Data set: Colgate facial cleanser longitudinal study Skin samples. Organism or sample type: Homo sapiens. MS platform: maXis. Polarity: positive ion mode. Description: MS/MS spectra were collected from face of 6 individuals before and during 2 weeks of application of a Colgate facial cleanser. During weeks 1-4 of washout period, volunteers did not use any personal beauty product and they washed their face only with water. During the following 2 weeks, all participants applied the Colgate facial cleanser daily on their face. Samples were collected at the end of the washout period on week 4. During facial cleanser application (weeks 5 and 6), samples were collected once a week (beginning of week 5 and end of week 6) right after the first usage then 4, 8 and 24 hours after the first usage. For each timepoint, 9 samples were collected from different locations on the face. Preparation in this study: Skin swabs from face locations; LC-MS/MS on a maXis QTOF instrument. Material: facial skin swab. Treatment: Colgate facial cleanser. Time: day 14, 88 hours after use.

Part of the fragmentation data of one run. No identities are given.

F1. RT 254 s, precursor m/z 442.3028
103.076 → 278
119.085 → 227
133.090 → 285
143.108 → 893
145.097 → 307
153.088 → 183
167.104 → 106
175.074 → 285
183.101 → 139
211.131 → 179
239.119 → 110
240.085 → 135
277.226 → 179
280.063 → 260
337.182 → 205
345.226 → 176
369.151 → 146
385.194 → 168
387.282 → 194
405.262 → 212
408.490 → 55
409.291 → 143
424.251 → 194
425.270 → 999
426.279 → 201
427.330 → 48
440.155 → 198
440.194 → 212
440.295 → 344
442.300 → 494

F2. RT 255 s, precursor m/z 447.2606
107.085 → 227
117.094 → 295
125.055 → 154
139.102 → 58
143.105 → 176
150.094 → 128
167.060 → 112
167.106 → 163
193.081 → 54
193.120 → 176
209.142 → 70
217.144 → 135
263.125 → 160
279.141 → 102
285.074 → 195
288.147 → 173
290.141 → 112
303.084 → 234
313.160 → 86
329.192 → 128
330.226 → 106
355.164 → 102
384.178 → 122
385.091 → 138
393.266 → 211
400.189 → 61
411.234 → 61
411.269 → 192
414.220 → 163
434.284 → 109
447.258 → 999

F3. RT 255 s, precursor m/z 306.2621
107.066 → 142
128.149 → 174
193.087 → 179
214.213 → 63
247.167 → 134
251.208 → 163
259.116 → 111
271.152 → 79
290.202 → 105
290.270 → 182
306.263 → 999

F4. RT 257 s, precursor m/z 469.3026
90.059 → 155
91.074 → 205
93.073 → 200
129.102 → 169
133.083 → 336
143.106 → 999
144.113 → 205
153.091 → 228
169.123 → 144
175.115 → 153
177.112 → 289
183.101 → 191
189.118 → 142
209.117 → 194
219.113 → 266
221.132 → 133
237.163 → 144
243.163 → 161
253.143 → 203
263.202 → 130
267.124 → 180
273.100 → 161
277.214 → 117
281.184 → 117
283.172 → 125
287.199 → 183
383.126 → 147
389.172 → 128
397.206 → 150
403.256 → 153
404.269 → 136
419.228 → 142
427.134 → 125
449.273 → 205
450.276 → 153
467.272 → 455

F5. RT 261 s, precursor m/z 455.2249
91.054 → 62
96.023 → 136
97.067 → 87
167.110 → 71
175.113 → 55
177.111 → 62
178.071 → 53
188.120 → 58
189.046 → 60
193.123 → 66
209.151 → 71
226.114 → 50
261.228 → 63
269.157 → 85
272.870 → 62
275.127 → 44
276.212 → 45
277.215 → 20
311.080 → 75
325.175 → 30
331.213 → 75
335.135 → 66
337.193 → 32
349.172 → 34
357.242 → 83
371.200 → 55
375.177 → 45
377.230 → 39
412.148 → 59
417.148 → 56
435.218 → 59
435.965 → 23
452.261 → 68
453.176 → 66
453.232 → 57
455.231 → 999

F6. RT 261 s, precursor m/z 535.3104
87.043 → 465
89.060 → 753
125.093 → 506
133.086 → 445
151.038 → 335
173.068 → 363
177.110 → 999
183.104 → 335
193.121 → 369
227.086 → 219
234.121 → 369
236.973 → 253
256.238 → 280
257.076 → 315
263.128 → 301
266.165 → 472
270.075 → 233
309.162 → 841
315.186 → 383
325.161 → 595
327.997 → 219
335.211 → 233
374.367 → 376
382.254 → 287
385.116 → 280
419.269 → 287
435.270 → 246
441.189 → 452
470.408 → 267
475.259 → 356
491.296 → 376
500.189 → 356
501.308 → 219
519.322 → 226
532.385 → 294
533.281 → 486

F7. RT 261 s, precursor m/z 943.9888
83.053 → 193
92.057 → 136
97.068 → 103
133.092 → 118
175.112 → 97
177.060 → 95
179.071 → 97
183.100 → 125
191.068 → 176
199.110 → 107
201.124 → 112
209.081 → 118
216.145 → 134
219.138 → 237
221.007 → 92
225.152 → 123
243.137 → 125
251.186 → 105
280.118 → 167
301.107 → 112
323.192 → 95
331.185 → 208
358.210 → 114
359.237 → 147
390.258 → 105
397.250 → 154
410.239 → 105
413.238 → 116
415.207 → 92
461.220 → 141
479.326 → 101
531.142 → 112
668.331 → 105
695.240 → 95
842.413 → 94
943.989 → 999

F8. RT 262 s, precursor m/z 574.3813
87.042 → 94
89.060 → 771
90.067 → 94
93.069 → 65
113.062 → 81
117.087 → 129
118.095 → 82
124.080 → 88
131.072 → 71
133.085 → 487
134.091 → 105
143.106 → 207
146.095 → 88
161.114 → 61
166.090 → 72
175.095 → 198
177.112 → 999
199.127 → 69
205.147 → 57
215.169 → 80
220.121 → 91
221.138 → 228
262.879 → 58
280.126 → 99
283.173 → 100
310.185 → 65
349.186 → 58
350.237 → 59
367.232 → 61
385.157 → 58
415.258 → 60
455.166 → 68
479.247 → 64
505.285 → 70
548.336 → 81
574.373 → 253

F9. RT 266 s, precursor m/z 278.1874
123.019 → 688
125.063 → 495
165.059 → 495
168.211 → 165
175.120 → 475
179.087 → 999
179.142 → 815
185.032 → 737
191.083 → 562
201.024 → 504
225.150 → 572
236.074 → 630
243.215 → 398
259.176 → 659

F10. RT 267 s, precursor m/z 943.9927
105.067 → 73
141.090 → 73
161.094 → 84
161.133 → 88
167.120 → 98
171.116 → 90
177.103 → 82
187.107 → 83
193.087 → 75
195.100 → 73
221.110 → 76
223.114 → 90
235.140 → 84
236.112 → 76
241.187 → 93
263.162 → 88
271.159 → 73
290.174 → 84
317.187 → 87
324.204 → 84
353.195 → 73
361.212 → 100
385.211 → 113
388.219 → 76
399.093 → 73
399.248 → 73
425.224 → 87
472.306 → 113
483.274 → 75
497.194 → 86
514.335 → 79
552.204 → 77
557.154 → 94
603.704 → 119
645.388 → 77
943.988 → 999

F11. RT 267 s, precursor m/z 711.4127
97.064 → 85
107.046 → 80
109.067 → 55
139.071 → 56
157.096 → 59
176.103 → 58
177.049 → 78
177.093 → 69
177.116 → 151
182.090 → 73
191.068 → 57
201.089 → 54
203.117 → 55
205.158 → 60
209.069 → 54
216.111 → 57
219.116 → 73
219.138 → 96
263.160 → 98
284.184 → 75
303.206 → 70
313.011 → 73
327.196 → 75
341.225 → 71
347.225 → 54
375.229 → 64
385.251 → 68
463.285 → 52
479.262 → 80
511.092 → 83
523.305 → 53
589.226 → 85
699.435 → 53
709.366 → 54
709.442 → 75
711.418 → 999

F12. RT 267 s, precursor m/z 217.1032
216.197 → 311
217.105 → 999
217.194 → 87
